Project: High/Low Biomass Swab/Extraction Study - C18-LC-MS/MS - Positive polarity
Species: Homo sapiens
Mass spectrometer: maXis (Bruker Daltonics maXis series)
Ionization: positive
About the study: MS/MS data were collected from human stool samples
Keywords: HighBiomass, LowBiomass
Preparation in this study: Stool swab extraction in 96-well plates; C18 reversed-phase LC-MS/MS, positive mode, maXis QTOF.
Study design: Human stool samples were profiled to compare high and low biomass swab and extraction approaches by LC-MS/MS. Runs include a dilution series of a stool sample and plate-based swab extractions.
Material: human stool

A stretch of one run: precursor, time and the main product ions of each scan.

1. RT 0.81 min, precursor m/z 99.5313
mass/charge,height
79.0217,1.00
88.0237,0.64

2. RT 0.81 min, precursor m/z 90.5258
mass/charge,height
88.0213,1.00
79.0182,0.64
89.0245,0.50
80.0288,0.47

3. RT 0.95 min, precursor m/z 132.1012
mass/charge,height
86.0982,1.00
132.1036,0.59
95.0898,0.54
113.0604,0.40
124.9883,0.40
121.0128,0.38
84.9571,0.37
97.0256,0.36
113.9411,0.36
109.0291,0.34

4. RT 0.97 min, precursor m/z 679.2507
mass/charge,height
365.1361,1.00
337.1037,0.56
366.1406,0.28
367.1491,0.14
361.0466,0.11
581.1217,0.10
280.0004,0.10
210.1488,0.09
411.0495,0.09
485.5406,0.09

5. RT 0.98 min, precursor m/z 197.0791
mass/charge,height
197.0788,1.00
137.0233,0.43
179.0204,0.39
169.0079,0.37
176.0666,0.36
167.9808,0.34
170.0823,0.34
124.9906,0.33
145.8369,0.30
165.0586,0.30

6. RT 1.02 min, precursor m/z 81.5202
mass/charge,height
81.0726,1.00

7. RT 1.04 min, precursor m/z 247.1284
mass/charge,height
247.1282,1.00
201.1260,0.82
165.0891,0.72
201.0495,0.64
130.0531,0.57
204.1170,0.54
88.0393,0.49
173.0457,0.49
145.0719,0.48
173.0640,0.48

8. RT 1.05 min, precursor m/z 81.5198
mass/charge,height
79.0181,1.00

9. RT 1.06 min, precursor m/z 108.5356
mass/charge,height
98.5100,1.00
89.5034,0.60
97.5110,0.50
87.0062,0.47
97.5267,0.45
97.0267,0.45
90.9481,0.38

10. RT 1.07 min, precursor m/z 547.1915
mass/charge,height
337.1064,1.00
105.0368,0.18
338.1089,0.16
366.1493,0.16
527.0029,0.14
411.0172,0.13
97.0286,0.13
163.0798,0.13
203.1379,0.13
276.0917,0.13

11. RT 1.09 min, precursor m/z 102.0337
mass/charge,height
88.0238,1.00
79.0168,0.47
97.0282,0.43
84.9635,0.09
92.0416,0.05
90.9386,0.03

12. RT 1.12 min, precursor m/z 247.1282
mass/charge,height
247.1290,1.00
201.1255,0.78
201.0468,0.67
172.1133,0.49
163.0341,0.47
234.1488,0.43
184.0995,0.42
132.1050,0.39
197.1251,0.39
186.0008,0.38

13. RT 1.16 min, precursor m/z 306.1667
mass/charge,height
175.0760,1.00
306.1680,0.73
147.0785,0.66
250.0727,0.63
173.1454,0.62
239.9251,0.55
183.0357,0.53
228.0470,0.52
239.1158,0.52
102.0328,0.50

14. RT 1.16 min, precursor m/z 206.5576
mass/charge,height
179.0035,1.00
160.9888,0.92
187.0084,0.87
126.0153,0.85
185.0289,0.72
195.0500,0.71
163.9367,0.70
134.0515,0.69
137.0281,0.69
195.9769,0.69

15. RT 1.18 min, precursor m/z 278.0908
mass/charge,height
219.0562,1.00
237.0659,0.74
136.0767,0.42
251.0839,0.35
139.0509,0.35
152.0482,0.31
83.0211,0.30
173.0693,0.30
257.0914,0.30
149.0248,0.29

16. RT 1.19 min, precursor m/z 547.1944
mass/charge,height
337.1069,1.00
233.0753,0.31
338.1124,0.20
327.9622,0.18
209.0694,0.17
497.0200,0.16
129.1095,0.15
204.0802,0.15
225.9917,0.14
244.9615,0.14

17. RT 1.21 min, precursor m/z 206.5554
mass/charge,height
105.0314,1.00
182.0791,0.56
184.0563,0.54
199.0838,0.51
195.0436,0.50
106.0376,0.50
149.0282,0.48
147.0012,0.45
147.0735,0.45
189.0118,0.45

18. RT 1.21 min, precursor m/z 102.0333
mass/charge,height
88.0232,1.00
79.0161,0.72
84.9573,0.70
91.0277,0.68
89.0198,0.64
97.0306,0.61
92.0549,0.38
83.0483,0.21

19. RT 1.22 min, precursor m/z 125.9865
mass/charge,height
84.9590,1.00
99.0778,0.35
114.0493,0.32
102.9707,0.30
108.0411,0.24
97.0619,0.22
87.0915,0.06

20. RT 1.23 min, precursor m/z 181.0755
mass/charge,height
181.0729,1.00
97.9679,0.30
141.9745,0.17
159.9665,0.17
138.0648,0.15
163.0569,0.15
157.1350,0.14
149.0525,0.14
126.9654,0.14
161.0650,0.14

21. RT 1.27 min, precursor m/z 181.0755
mass/charge,height
181.0730,1.00
159.9680,0.21
138.0669,0.20
97.9698,0.18
155.0909,0.18
160.0372,0.16
120.0785,0.16
158.0489,0.16
157.9725,0.15
152.0604,0.15

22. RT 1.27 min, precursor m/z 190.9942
mass/charge,height
167.9774,1.00
105.9644,0.47
130.0841,0.41
144.0625,0.29
149.9681,0.28
143.9996,0.26
167.0492,0.20
186.1201,0.20
137.9511,0.20
163.9416,0.19

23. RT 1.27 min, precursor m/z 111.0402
mass/charge,height
87.0025,1.00
97.0275,0.98
111.0439,0.88
83.0519,0.78
88.0205,0.77
100.0303,0.77
79.0181,0.53

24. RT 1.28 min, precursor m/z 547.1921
mass/charge,height
337.1051,1.00
338.1056,0.50
233.0812,0.39
339.0576,0.25
326.0853,0.25
181.0691,0.24
301.0515,0.23
456.2961,0.22
177.0201,0.21
479.1217,0.21

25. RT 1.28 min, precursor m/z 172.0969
mass/charge,height
155.0414,1.00
88.9531,0.83
130.0554,0.81
148.0154,0.81
114.0885,0.78
138.0258,0.78
125.9845,0.76
158.0564,0.72
107.0843,0.71
150.0206,0.71

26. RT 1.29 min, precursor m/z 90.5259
mass/charge,height
88.0230,1.00
90.5270,0.56
88.5242,0.26
79.0181,0.22
81.5208,0.20
77.9999,0.08

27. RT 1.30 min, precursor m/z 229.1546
mass/charge,height
229.1546,1.00
150.0665,0.34
86.0964,0.33
184.1447,0.32
171.0612,0.31
199.0138,0.28
209.0809,0.27
211.2137,0.27
143.9892,0.26
102.9687,0.26

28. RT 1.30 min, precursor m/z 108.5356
mass/charge,height
106.0336,1.00
96.0100,0.90
97.0326,0.89
90.9463,0.80

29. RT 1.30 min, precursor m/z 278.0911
mass/charge,height
219.0553,1.00
237.0648,0.87
149.0193,0.62
194.0444,0.50
231.0863,0.47
259.9942,0.45
168.9330,0.44
126.9588,0.42
151.0692,0.42
258.0775,0.42

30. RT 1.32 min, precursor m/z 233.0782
mass/charge,height
233.0796,1.00
194.0472,0.24
213.0613,0.24
173.1066,0.23
157.0707,0.20
194.0777,0.19
204.0604,0.18
128.9830,0.18
205.0528,0.18
172.0970,0.18

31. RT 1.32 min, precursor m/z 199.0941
mass/charge,height
139.0729,1.00
199.0908,0.86
123.0473,0.62
178.0588,0.56
91.0563,0.54
181.1228,0.50
137.0979,0.46
151.0130,0.46
158.9877,0.46
187.0627,0.41

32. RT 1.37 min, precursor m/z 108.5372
mass/charge,height
98.5106,1.00
97.0287,0.54
106.0377,0.41
99.5616,0.17
89.5091,0.07

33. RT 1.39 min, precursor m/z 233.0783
mass/charge,height
233.0797,1.00
172.0952,0.23
161.0601,0.18
105.0339,0.16
211.0694,0.15
83.0339,0.14
196.0687,0.14
109.0977,0.14
214.0608,0.13
86.0962,0.13

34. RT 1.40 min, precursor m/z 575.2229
mass/charge,height
261.1068,1.00
366.1370,0.67
365.1372,0.66
337.1106,0.57
263.1197,0.41
217.8884,0.39
337.1606,0.34
156.0359,0.33
338.1066,0.32
163.0748,0.31

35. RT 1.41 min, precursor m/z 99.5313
mass/charge,height
82.0134,1.00
88.0237,0.42

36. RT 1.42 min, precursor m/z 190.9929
mass/charge,height
167.9789,1.00
130.0863,0.44
112.0897,0.29
149.9984,0.29
125.9877,0.29
105.0308,0.28
155.0663,0.27
179.0417,0.26
101.9826,0.25
110.0697,0.24

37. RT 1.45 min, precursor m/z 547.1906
mass/charge,height
337.1042,1.00
205.0981,0.29
146.0723,0.17
232.9002,0.16
280.9161,0.15
188.0717,0.14
233.0830,0.14
335.2139,0.14
144.0834,0.14
360.0350,0.13

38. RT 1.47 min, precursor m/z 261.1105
mass/charge,height
261.1133,1.00
242.0742,0.28
201.0552,0.22
214.0868,0.21
173.0431,0.20
233.0715,0.20
143.9979,0.19
239.1309,0.19
146.0602,0.19
155.0736,0.18

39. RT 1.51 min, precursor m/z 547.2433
mass/charge,height
188.0716,1.00
205.0976,0.85
337.1042,0.45
146.0617,0.24
170.0589,0.19
206.1014,0.15
324.0063,0.13
190.0739,0.12
206.9818,0.11
189.0758,0.10

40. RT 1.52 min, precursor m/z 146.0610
mass/charge,height
146.0584,1.00
118.0649,0.51
115.0306,0.26
126.0531,0.26
84.9635,0.25
129.0248,0.22
135.0453,0.21
131.9602,0.21
122.0188,0.20
92.0550,0.19

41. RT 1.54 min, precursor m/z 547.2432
mass/charge,height
188.0699,1.00
205.0962,0.70
337.1049,0.33
189.0702,0.25
206.1030,0.15
145.0839,0.11
416.0629,0.10
189.0255,0.10
454.0396,0.10
347.1077,0.09

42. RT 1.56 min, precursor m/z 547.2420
mass/charge,height
205.0975,1.00
188.0715,0.88
337.1087,0.63
206.1017,0.30
146.0589,0.18
189.0731,0.16
338.1041,0.13
233.0721,0.13
133.0589,0.11
315.9374,0.11

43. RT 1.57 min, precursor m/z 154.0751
mass/charge,height
154.0767,1.00
151.0448,0.12
144.0227,0.10
109.1007,0.10
129.0248,0.09
136.0847,0.09
151.9968,0.08
122.0408,0.08
105.0348,0.08
114.0452,0.08

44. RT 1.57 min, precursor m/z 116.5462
mass/charge,height
105.0397,1.00
106.0407,0.83
114.0441,0.54
96.0331,0.48
97.9710,0.47
93.0401,0.37
97.9887,0.30

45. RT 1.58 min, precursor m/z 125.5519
mass/charge,height
84.9606,1.00
85.0607,0.54
97.0639,0.53
116.0112,0.51
111.0732,0.45

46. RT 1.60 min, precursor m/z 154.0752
mass/charge,height
154.0756,1.00
141.0343,0.38
113.0579,0.35
142.0467,0.34
151.0398,0.34
105.0366,0.33
114.0449,0.33
122.0474,0.33
109.1164,0.32
127.0372,0.32

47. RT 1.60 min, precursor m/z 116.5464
mass/charge,height
105.0364,1.00
84.9965,0.32
113.0325,0.32
114.0420,0.29
114.0260,0.28
97.9690,0.26
99.0504,0.25
89.0582,0.23
98.0281,0.15
97.9887,0.13

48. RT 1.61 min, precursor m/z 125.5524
mass/charge,height
84.9620,1.00
113.0600,0.48
88.9531,0.43
97.9907,0.42
99.0880,0.38
88.9850,0.18
95.9837,0.09

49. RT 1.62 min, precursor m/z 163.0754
mass/charge,height
163.0785,1.00
139.9824,0.91
148.0445,0.73
130.0441,0.67
120.0241,0.64
161.0524,0.62
121.9688,0.53
148.0614,0.47
153.0255,0.46
152.0408,0.45

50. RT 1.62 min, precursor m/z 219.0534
mass/charge,height
105.0328,1.00
191.0629,0.74
173.0492,0.68
219.0546,0.62
194.9482,0.56
188.0864,0.46
154.0577,0.44
195.0493,0.42
160.9939,0.39
96.9973,0.38

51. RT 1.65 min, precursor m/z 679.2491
mass/charge,height
365.1350,1.00
337.1034,0.73
366.1366,0.32
367.2302,0.12
365.0580,0.10
464.5421,0.10
359.0769,0.10
188.0726,0.09
491.1198,0.09
238.2338,0.09

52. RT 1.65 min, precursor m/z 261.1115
mass/charge,height
261.1134,1.00
132.1017,0.36
206.0873,0.28
243.1163,0.28
127.0460,0.28
164.1019,0.28
86.0961,0.25
183.0515,0.25
199.9937,0.24
204.0857,0.24

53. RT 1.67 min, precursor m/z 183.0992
mass/charge,height
183.0993,1.00
97.9677,0.56
141.9579,0.53
142.9586,0.32
159.9676,0.26
133.0311,0.22
98.9727,0.19
123.0862,0.17
172.0767,0.17
159.0627,0.17

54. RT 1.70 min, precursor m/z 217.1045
mass/charge,height
217.1040,1.00
105.0321,0.53
157.0840,0.36
195.0537,0.35
184.0995,0.24
157.1803,0.23
158.0089,0.22
178.9977,0.22
151.0838,0.21
158.9299,0.21

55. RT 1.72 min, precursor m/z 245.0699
mass/charge,height
245.0737,1.00
199.0629,0.94
217.0747,0.93
183.1092,0.62
235.0872,0.60
180.0944,0.59
129.0236,0.53
181.0516,0.53
171.0872,0.51
118.0869,0.50

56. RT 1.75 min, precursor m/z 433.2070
mass/charge,height
205.0983,1.00
188.0713,0.71
189.0773,0.15
276.0785,0.14
258.1220,0.13
411.2146,0.12
206.1016,0.12
143.1078,0.12
389.0293,0.11
163.0747,0.11

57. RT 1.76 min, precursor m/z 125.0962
mass/charge,height
125.0942,1.00
84.9587,0.57
107.0860,0.42
91.0297,0.33
83.0302,0.28
108.0907,0.27
83.0854,0.26
98.9613,0.24
83.0465,0.23

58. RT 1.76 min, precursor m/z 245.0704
mass/charge,height
245.0711,1.00
217.0708,0.68
199.0647,0.56
223.0929,0.50
183.1151,0.42
160.9944,0.39
172.0987,0.37
171.0924,0.34
140.9752,0.33
226.9911,0.33

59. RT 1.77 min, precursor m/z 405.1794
mass/charge,height
245.0693,1.00
199.0647,0.43
263.0825,0.42
359.1754,0.31
181.0538,0.19
333.1057,0.19
405.1775,0.19
132.1018,0.17
205.0944,0.16
149.9739,0.14

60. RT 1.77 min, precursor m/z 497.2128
mass/charge,height
337.1044,1.00
338.1101,0.31
339.1136,0.13
365.1349,0.09
281.1126,0.09
495.2042,0.07
152.9468,0.07
289.1158,0.07
318.9800,0.07
271.1062,0.07

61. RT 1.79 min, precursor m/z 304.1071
mass/charge,height
263.0777,1.00
217.0710,0.84
199.0660,0.67
245.0710,0.55
143.1072,0.48
227.0632,0.44
172.0586,0.43
181.0566,0.43
286.1117,0.37
116.0658,0.28

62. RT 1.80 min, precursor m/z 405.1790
mass/charge,height
245.0694,1.00
263.0814,0.98
217.0775,0.62
246.0731,0.42
199.0661,0.35
245.1609,0.34
189.0121,0.33
149.0672,0.32
99.0465,0.31
236.0757,0.31

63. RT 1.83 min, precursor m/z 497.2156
mass/charge,height
337.1075,1.00
338.1107,0.30
365.1431,0.23
167.0720,0.12
127.0417,0.11
286.0780,0.10
206.9676,0.10
416.0712,0.09
477.0397,0.09
385.1180,0.09

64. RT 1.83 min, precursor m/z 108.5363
mass/charge,height
98.5118,1.00
98.0261,0.56
108.5398,0.49
97.5150,0.41
98.6985,0.14
87.8055,0.07
99.0702,0.06

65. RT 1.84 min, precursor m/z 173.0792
mass/charge,height
155.1038,1.00
154.0677,0.44
173.0770,0.42
160.0549,0.40
161.0601,0.34
156.0780,0.34
109.1012,0.33
151.0618,0.33
126.0219,0.31
104.0104,0.30

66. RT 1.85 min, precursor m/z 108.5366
mass/charge,height
98.5109,1.00
88.0273,0.60
97.0282,0.48
95.5109,0.47
97.5110,0.32

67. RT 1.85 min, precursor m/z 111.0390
mass/charge,height
88.0248,1.00
97.0307,0.78
99.0147,0.60
100.0303,0.52
96.0090,0.51
88.0031,0.50
87.0006,0.40
107.0350,0.39
95.0277,0.34
109.0789,0.17

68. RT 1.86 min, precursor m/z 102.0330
mass/charge,height
79.0185,1.00
88.0235,0.99
97.0303,0.39
85.0606,0.19
90.9993,0.19
84.0132,0.15
91.0278,0.15
79.0534,0.12
79.1065,0.07
87.9229,0.03

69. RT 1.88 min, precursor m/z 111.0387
mass/charge,height
97.0267,1.00
98.0163,0.79
88.0217,0.57
79.0270,0.55
99.0128,0.54
87.0044,0.52
106.0192,0.49
96.0032,0.48

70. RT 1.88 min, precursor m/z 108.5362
mass/charge,height
98.5116,1.00
89.5072,0.60
96.0071,0.53
97.5141,0.47

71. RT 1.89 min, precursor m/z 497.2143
mass/charge,height
337.1066,1.00
338.1042,0.17
181.0734,0.16
365.1343,0.14
340.1497,0.09
450.0958,0.09
204.9731,0.08
355.0875,0.07
129.0508,0.07
284.9794,0.07

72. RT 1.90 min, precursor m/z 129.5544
mass/charge,height
126.0464,1.00
90.0196,0.95
127.0532,0.91
118.0447,0.88
109.0396,0.79
91.0339,0.75
111.0430,0.69
101.0614,0.68
111.8771,0.68
113.0602,0.65

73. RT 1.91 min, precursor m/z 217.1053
mass/charge,height
217.1064,1.00
105.0330,0.52
157.0956,0.35
179.0014,0.28
195.0510,0.27
141.0938,0.26
172.1447,0.25
204.0519,0.24
194.1469,0.23
189.0393,0.23

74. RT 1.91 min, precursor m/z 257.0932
mass/charge,height
239.1405,1.00
105.0351,0.84
239.2141,0.76
170.0823,0.70
178.0746,0.70
248.0829,0.64
143.1069,0.56
181.1174,0.54
215.2025,0.52
172.9962,0.51

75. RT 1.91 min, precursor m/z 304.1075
mass/charge,height
245.0704,1.00
116.0700,0.90
199.0601,0.65
227.0541,0.64
139.0556,0.62
280.0804,0.54
193.0790,0.53
147.0761,0.52
165.0765,0.51
128.0836,0.49

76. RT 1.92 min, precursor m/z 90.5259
mass/charge,height
88.0215,1.00
79.0161,0.80
78.9969,0.35
79.0658,0.19
83.9677,0.08

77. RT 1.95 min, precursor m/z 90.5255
mass/charge,height
88.0228,1.00
90.5258,0.38
85.5179,0.36
88.5205,0.31
79.5279,0.05

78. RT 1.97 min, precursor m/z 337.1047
mass/charge,height
337.1054,1.00
181.0844,0.11
206.0906,0.07
321.1061,0.06
257.0907,0.05
267.1401,0.05
335.2209,0.05
183.0992,0.05
137.1536,0.04
158.0489,0.04

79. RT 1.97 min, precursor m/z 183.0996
mass/charge,height
183.0989,1.00
141.9592,0.26
125.0572,0.20
159.9703,0.13
97.9681,0.11
143.9605,0.10
172.0977,0.09
160.0372,0.09
168.1070,0.08
122.0210,0.08

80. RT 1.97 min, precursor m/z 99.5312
mass/charge,height
88.0199,1.00
96.1493,0.76

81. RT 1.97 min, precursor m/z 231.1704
mass/charge,height
231.1683,1.00
213.0728,0.21
178.1170,0.13
215.0420,0.13
209.0587,0.12
132.1034,0.12
191.0867,0.12
172.1290,0.11
195.1398,0.11
214.0868,0.10

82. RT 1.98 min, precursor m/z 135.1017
mass/charge,height
135.0998,1.00
123.0466,0.66
117.0925,0.63
89.0585,0.49
91.0733,0.43
127.0103,0.36
118.0955,0.24
94.0997,0.22

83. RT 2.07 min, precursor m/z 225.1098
mass/charge,height
225.1102,1.00
110.9746,0.17
194.0511,0.16
208.9974,0.16
167.9936,0.16
206.0703,0.16
195.0870,0.16
171.1079,0.15
97.0991,0.14
181.0611,0.14

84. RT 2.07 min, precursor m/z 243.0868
mass/charge,height
243.0895,1.00
155.0707,0.63
197.0772,0.60
123.0465,0.51
165.0563,0.51
225.0797,0.49
181.0517,0.45
215.0916,0.40
239.0233,0.40
212.0668,0.37

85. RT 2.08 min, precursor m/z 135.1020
mass/charge,height
135.0998,1.00
89.0620,0.55
133.0289,0.36
100.0283,0.23
117.0843,0.21

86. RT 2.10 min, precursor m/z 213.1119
mass/charge,height
130.0859,1.00
169.0866,0.87
139.0484,0.84
125.9856,0.77
149.0589,0.75
150.0603,0.74
144.0017,0.72
133.0380,0.67
184.0509,0.64
180.1286,0.63

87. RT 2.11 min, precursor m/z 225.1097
mass/charge,height
225.1092,1.00
121.0445,0.26
121.1024,0.25
193.0429,0.16
99.0444,0.16
144.1036,0.14
113.1022,0.14
139.0109,0.14
161.9543,0.14
203.0702,0.14

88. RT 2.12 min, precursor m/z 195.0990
mass/charge,height
195.0977,1.00
167.0799,0.68
165.0686,0.63
105.0347,0.62
133.0907,0.59
86.0924,0.56
89.0562,0.56
148.0758,0.56
146.0217,0.55
167.9767,0.55

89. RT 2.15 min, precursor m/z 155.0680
mass/charge,height
97.0624,1.00
105.0387,0.97
107.0390,0.91
137.0892,0.85
80.9490,0.78
110.0319,0.78
133.0540,0.76
111.0416,0.74
118.0478,0.73
140.0371,0.73

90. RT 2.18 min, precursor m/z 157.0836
mass/charge,height
157.0843,1.00
111.0807,0.32
113.9793,0.31
142.0372,0.26
97.0717,0.25
144.1037,0.24
139.0743,0.24
145.1103,0.21
115.0708,0.18
126.0397,0.18

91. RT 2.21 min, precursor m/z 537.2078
mass/charge,height
337.1045,1.00
338.1051,0.27
225.1124,0.22
223.0936,0.09
150.0932,0.07
331.9238,0.07
226.1053,0.07
120.0807,0.06
534.5679,0.06
304.9102,0.06

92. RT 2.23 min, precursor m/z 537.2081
mass/charge,height
337.1054,1.00
282.1369,0.14
223.0941,0.10
225.1104,0.10
202.9825,0.10
249.0371,0.09
257.0339,0.09
365.1364,0.09
171.0741,0.09
186.0876,0.08

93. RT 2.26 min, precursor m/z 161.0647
mass/charge,height
161.0655,1.00
139.0556,0.50
143.0741,0.38
126.0445,0.31
148.0506,0.24
97.8805,0.24
152.0433,0.24
138.0446,0.23
120.0219,0.22
100.0343,0.21

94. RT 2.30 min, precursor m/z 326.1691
mass/charge,height
326.1711,1.00
280.1651,0.32
281.1713,0.25
137.0674,0.24
249.0766,0.18
253.1557,0.17
307.2056,0.16
282.1794,0.15
289.1122,0.14
307.1336,0.14

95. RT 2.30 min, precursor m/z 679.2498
mass/charge,height
365.1353,1.00
337.1041,0.60
366.1405,0.19
185.0811,0.15
347.1444,0.13
628.9149,0.13
263.0354,0.11
319.0142,0.11
448.1402,0.11
201.1227,0.10

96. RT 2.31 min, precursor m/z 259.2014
mass/charge,height
156.1373,1.00
157.1427,0.18
251.1896,0.16
143.1044,0.13
97.0305,0.13
146.0438,0.12
187.1657,0.12
222.0220,0.12
251.0730,0.12
259.1991,0.12

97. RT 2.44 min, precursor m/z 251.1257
mass/charge,height
251.1254,1.00
206.1390,0.09
237.0327,0.09
226.0935,0.08
206.0562,0.08
188.1083,0.08
194.0942,0.08
215.1180,0.08
163.1434,0.07
164.9948,0.07

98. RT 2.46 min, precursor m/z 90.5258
mass/charge,height
79.0191,1.00
88.0240,0.91
81.5190,0.48
90.5258,0.44
88.5261,0.39
87.9770,0.11

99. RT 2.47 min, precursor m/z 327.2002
mass/charge,height
327.2042,1.00
133.0850,0.51
309.1744,0.39
89.0581,0.36
189.1349,0.30
272.1286,0.29
276.1347,0.27
153.0575,0.27
196.0797,0.26
269.0348,0.26

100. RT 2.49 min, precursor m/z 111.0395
mass/charge,height
100.0342,1.00
111.0400,0.74
99.0147,0.71
88.0273,0.63
96.0090,0.53
97.0286,0.50
97.9985,0.44
90.0101,0.37
106.9260,0.32

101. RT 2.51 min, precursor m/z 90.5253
mass/charge,height
88.0203,1.00
79.0182,0.50
90.5277,0.43
79.0835,0.15
79.1543,0.07
78.2600,0.04

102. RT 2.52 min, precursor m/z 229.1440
mass/charge,height
211.1351,1.00
99.0443,0.98
135.0813,0.76
182.0551,0.65
153.0907,0.61
95.0493,0.55
229.1426,0.53
109.1247,0.50
169.1232,0.49
163.0824,0.45

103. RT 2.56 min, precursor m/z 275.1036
mass/charge,height
275.1014,1.00
273.1672,0.56
251.1553,0.49
221.0053,0.48
99.0445,0.47
159.0878,0.46
160.0927,0.45
173.1165,0.45
273.1479,0.45
80.9939,0.44

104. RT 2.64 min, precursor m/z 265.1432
mass/charge,height
265.1432,1.00
175.0766,0.42
253.0893,0.36
187.1107,0.31
159.1156,0.29
105.0662,0.28
183.1161,0.27
217.1210,0.27
193.0930,0.26
228.1312,0.22

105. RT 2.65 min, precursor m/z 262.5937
mass/charge,height
251.0837,1.00
181.1255,0.26
227.1228,0.21
158.9906,0.19
162.0050,0.17
244.1561,0.17
260.0926,0.17
227.0790,0.16
171.0039,0.15
177.0082,0.15

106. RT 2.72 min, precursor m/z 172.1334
mass/charge,height
172.1304,1.00
132.0018,0.37
111.1004,0.30
155.1306,0.28
154.1203,0.27
153.0905,0.26
93.0707,0.26
131.0528,0.24
142.0632,0.24
110.0717,0.23

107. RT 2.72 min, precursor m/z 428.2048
mass/charge,height
184.0739,1.00
428.2062,0.62
104.1089,0.27
185.0789,0.14
237.1275,0.11
283.0896,0.10
183.1135,0.10
233.0801,0.10
383.1384,0.10
426.1935,0.10

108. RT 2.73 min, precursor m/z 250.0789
mass/charge,height
250.0786,1.00
213.1103,0.61
157.0899,0.60
231.1230,0.60
185.1158,0.58
219.0169,0.55
172.0925,0.53
111.0781,0.52
191.1142,0.51
167.1075,0.49

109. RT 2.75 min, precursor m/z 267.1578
mass/charge,height
267.1568,1.00
249.1449,0.48
231.1273,0.34
248.0519,0.26
209.1136,0.25
265.1293,0.24
136.0778,0.23
181.0915,0.23
232.1514,0.23
246.1642,0.23

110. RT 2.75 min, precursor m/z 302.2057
mass/charge,height
231.0533,1.00
207.1020,0.89
259.2414,0.85
260.0070,0.78
274.9335,0.76
283.1595,0.76
300.6966,0.73
227.0601,0.70
267.1197,0.70
205.0784,0.69

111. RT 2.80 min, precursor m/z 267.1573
mass/charge,height
267.1590,1.00
249.1091,0.22
123.0775,0.16
209.1528,0.14
189.0952,0.13
239.1187,0.13
259.1357,0.12
249.0799,0.12
157.0793,0.12
91.0524,0.11

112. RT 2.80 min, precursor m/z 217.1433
mass/charge,height
217.1435,1.00
196.0816,0.64
147.0784,0.45
205.0915,0.42
195.0501,0.40
105.0319,0.39
183.1108,0.33
181.0787,0.29
187.0789,0.29
186.0752,0.29

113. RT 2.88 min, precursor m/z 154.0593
mass/charge,height
154.0600,1.00
127.0379,0.72
145.9498,0.29
121.0501,0.28
137.0536,0.27
108.0329,0.26
93.0650,0.25
95.0491,0.25
129.0417,0.24
91.1170,0.24

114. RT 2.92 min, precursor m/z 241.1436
mass/charge,height
223.1295,1.00
99.0438,0.78
149.0987,0.59
241.1405,0.52
125.0981,0.51
207.1004,0.49
209.0925,0.48
237.1337,0.47
225.1422,0.42
222.0964,0.40

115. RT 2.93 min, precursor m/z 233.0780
mass/charge,height
233.0787,1.00
172.1018,0.31
223.0913,0.21
173.0996,0.16
218.0762,0.14
164.0665,0.13
210.1028,0.12
187.0735,0.12
208.0903,0.12
212.0786,0.12

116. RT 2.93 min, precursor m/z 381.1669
mass/charge,height
381.1637,1.00
363.1543,0.37
121.0413,0.32
364.1592,0.20
319.1623,0.18
345.1387,0.17
165.1404,0.16
167.0709,0.16
322.1090,0.16
122.0397,0.14

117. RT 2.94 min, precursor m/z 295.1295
mass/charge,height
277.1197,1.00
241.0781,0.88
192.0995,0.77
223.8152,0.76
261.1345,0.76
208.0990,0.75
79.1136,0.72
109.0707,0.72
187.1123,0.72
133.0955,0.66

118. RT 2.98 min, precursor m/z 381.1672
mass/charge,height
381.1672,1.00
363.1567,0.86
121.0386,0.64
337.1616,0.48
364.1488,0.42
364.0562,0.34
202.1167,0.31
209.0676,0.31
204.0830,0.31
321.1818,0.31
